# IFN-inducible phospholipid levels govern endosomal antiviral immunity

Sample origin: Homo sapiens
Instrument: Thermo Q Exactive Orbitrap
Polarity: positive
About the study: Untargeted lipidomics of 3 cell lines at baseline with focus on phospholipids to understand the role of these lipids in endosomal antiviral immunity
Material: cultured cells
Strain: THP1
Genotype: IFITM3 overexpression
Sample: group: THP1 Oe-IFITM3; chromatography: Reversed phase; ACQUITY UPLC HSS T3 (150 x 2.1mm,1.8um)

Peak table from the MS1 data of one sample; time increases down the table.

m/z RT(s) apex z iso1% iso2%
839.5126 574 9.1e4 1 45 -
702.5073 574 8.3e4 - - -
761.0124 574 8.1e4 2 113 -
733.6104 574 7.8e4 - - -
1496.0711 574 7.4e4 1 76 -
155.1475 574 5.7e4 - - -
136.0618 574 5.0e4 - - -
852.5102 574 4.8e4 - - -
732.4461 574 4.8e4 - - -
751.5248 574 4.7e4 - - -
455.4092 574 4.4e4 - - -
915.5902 574 2.7e4 - - -
1447.0567 574 2.6e4 - - -
213.1960 574 2.6e4 - - -
162.7881 574 2.5e4 - - -
732.6203 575 2.7e5 1 42 12
910.6362 575 1.1e5 1 50 -
1120.8093 575 7.9e4 2 86 -
1109.3154 575 6.9e4 2 100 -
1472.0646 575 6.9e4 1 82 62
848.6829 575 4.7e4 - - -
732.0011 575 4.2e4 - - -
1476.0986 575 3.6e4 1 110 -
684.4958 575 3.2e4 - - -
863.6843 575 3.2e4 - - -
157.1699 575 3.0e4 - - -
143.1542 575 2.8e4 - - -
1434.0869 575 2.7e4 - - -
755.0369 575 1.6e5 - - -
664.4902 575 1.3e5 1 48 -
849.4927 575 1.3e5 1 75 26
1486.0806 575 1.0e5 1 72 68
753.5612 575 5.9e4 - - -
893.6085 575 5.8e4 - - -
670.4784 575 5.8e4 - - -
183.3868 575 2.8e4 - - -
162.6766 575 2.6e4 - - -
208.9907 575 2.4e4 - - -
1495.0610 575 2.2e4 - - -
750.5404 576 1.3e5 - - -
800.5781 576 1.1e5 1 53 -
752.0267 576 7.4e4 - - -
734.5065 576 7.3e4 1 59 -
848.4930 576 7.0e4 - - -
183.1360 576 6.2e4 - - -
502.4458 576 5.7e4 - - -
1133.3165 576 4.9e4 2 111 -
833.6732 576 3.9e4 - - -
890.6379 576 3.8e4 - - -
682.5606 577 1.9e5 1 61 14
672.4954 577 1.8e5 1 31 -
736.5858 577 1.1e5 1 49 -
757.0530 577 1.0e5 - - -
822.6098 577 8.8e4 1 36 -
849.6649 577 7.9e4 1 71 -
467.4092 577 5.8e4 - - -
786.5329 577 4.9e4 - - -
1122.3220 577 4.6e4 2 161 -
520.5084 577 4.6e4 - - -
834.6690 577 4.4e4 - - -
728.5579 578 3.3e5 1 52 -
727.5718 578 1.3e5 - - -
1452.0990 578 9.9e4 1 87 -
936.6514 578 6.8e4 1 53 -
774.0195 578 6.3e4 - - -
659.5960 578 5.3e4 - - -
765.0364 578 5.0e4 - - -
143.1454 578 2.8e4 - - -
712.4880 578 1.7e5 1 43 -
1422.0493 578 1.1e5 1 93 -
768.0438 578 8.3e4 1 45 -
549.4853 578 8.1e4 - - -
1146.8252 578 6.5e4 - - -
155.1608 578 5.5e4 - - -
398.7614 578 3.0e4 - - -
1052.7078 580 3.3e5 1 62 19
830.5652 580 1.5e5 1 45 -
875.5081 580 9.3e4 1 67 -
1499.1225 580 8.8e4 - - -
862.5532 580 6.0e4 - - -
856.5355 580 5.9e4 - - -
636.4953 580 5.8e4 1 46 -
781.0520 580 4.9e4 - - -
1462.1195 580 4.5e4 1 83 -
874.5090 580 4.3e4 - - -
759.4793 580 4.2e4 - - -
874.6989 580 4.1e4 - - -
773.5195 580 3.9e4 - - -
226.2164 580 2.7e4 - - -
591.4292 580 2.3e4 - - -
866.6367 580 2.8e5 1 58 -
752.5217 580 2.1e5 1 42 -
1478.1200 580 1.1e5 1 86 -
770.0608 580 1.1e5 - - -
189.6397 580 6.0e4 - - -
820.5826 580 5.9e4 - - -
787.0278 580 5.8e4 2 83 -
1074.6900 580 5.0e4 - - -
679.4817 580 3.6e4 - - -
657.2339 580 3.4e4 - - -
189.8906 580 2.8e4 - - -
1265.8440 581 3.0e5 1 70 35
796.5240 581 2.5e5 1 54 23
710.5109 581 2.1e5 - - -
1448.0655 581 1.0e5 1 97 59
875.6813 581 1.0e5 1 48 -
510.4878 581 5.3e4 - - -
492.4766 581 5.2e4 - - -
889.6990 581 4.3e4 - - -
812.6964 581 4.2e4 - - -
860.6880 581 3.4e4 - - -
283.2634 581 2.7e4 - - -
800.6259 582 2.7e5 1 49 16
1454.0545 582 2.5e5 1 94 51
778.6056 582 1.9e5 1 51 33
581.4918 582 1.1e5 1 47 -
760.4630 582 8.3e4 - - -
500.2766 582 7.0e4 - - -
660.4956 582 6.8e4 - - -
779.4306 582 6.6e4 1 80 -
1412.0081 582 6.5e4 1 126 -
1498.0975 582 6.2e4 - - -
482.2664 582 5.3e4 - - -
1442.0537 582 5.3e4 1 119 -
1287.8258 582 5.0e4 - - -
359.2577 582 4.6e4 - - -
1444.0111 583 2.9e5 1 108 49
1438.0202 583 1.3e5 1 92 48
686.5557 583 1.2e5 1 41 -
823.6303 583 9.0e4 - - -
766.4756 583 8.2e4 - - -
822.5393 583 1.4e5 1 38 -
1474.0856 583 1.4e5 1 70 -
778.5730 583 1.1e5 1 45 -
678.5057 583 8.2e4 1 32 -
785.5275 583 4.9e4 - - -
901.6985 583 4.7e4 - - -
893.6586 583 4.4e4 - - -
480.9261 583 4.2e4 - - -
856.5799 583 3.9e4 - - -
226.1201 583 3.4e4 - - -
196.1437 583 3.2e4 - - -
160.1694 583 3.1e4 - - -
882.5515 583 2.9e4 - - -
220.0275 583 2.8e4 - - -
127.1274 583 2.6e4 - - -
805.5779 583 2.5e4 - - -
161.1534 583 2.4e4 - - -
774.6122 584 1.0e5 - - -
1468.0733 584 9.3e4 1 83 -
711.5146 584 8.9e4 - - -
143.1259 584 2.8e4 - - -
240.1804 584 2.6e4 - - -
217.0117 584 2.4e4 - - -
720.4941 585 1.7e5 1 44 -
575.5008 585 1.2e5 1 39 -
702.5861 585 1.1e5 - - -
536.5033 585 7.3e4 - - -
784.6442 585 6.4e4 - - -
518.4933 585 5.2e4 - - -
1462.0869 585 4.3e4 - - -
355.2880 585 2.5e4 - - -
796.5820 586 1.7e5 1 49 -
784.5235 586 1.0e5 - - -
826.5951 586 5.8e4 - - -
776.5799 586 4.6e4 - - -
1464.0446 586 3.6e4 1 130 -
603.5338 586 2.9e4 - - -
213.1960 586 2.6e4 - - -
863.5091 586 2.9e4 - - -
223.0054 586 2.9e4 - - -
714.5400 588 3.2e5 1 42 -
686.5110 588 2.0e5 1 40 -
601.5164 588 1.1e5 1 36 -
1476.1408 588 1.1e5 - - -
912.6369 588 9.3e4 - - -
383.3303 588 8.0e4 - - -
1451.1232 588 5.2e4 - - -
1054.7252 588 4.6e4 - - -
801.5877 588 3.2e4 - - -
730.5134 588 2.9e4 - - -
754.5734 588 1.4e5 1 48 -
850.6407 588 1.2e5 1 49 -
414.4300 588 5.4e4 - - -
780.4922 588 5.2e4 - - -
1434.0923 588 4.6e4 1 95 -
1488.1009 588 4.2e4 1 128 -
141.1337 588 3.9e4 - - -
1495.0876 588 3.3e4 - - -
219.0050 588 2.8e4 - - -
1462.1223 589 3.7e4 - - -
128.1201 589 3.4e4 - - -
635.4553 589 2.3e4 - - -
155.1488 590 6.0e4 - - -
895.6706 590 3.0e4 - - -
625.5182 591 1.1e5 - - -
544.4572 591 1.1e5 1 32 -
648.4965 591 9.3e4 - - -
775.6170 591 7.9e4 - - -
1450.1193 591 5.1e4 - - -
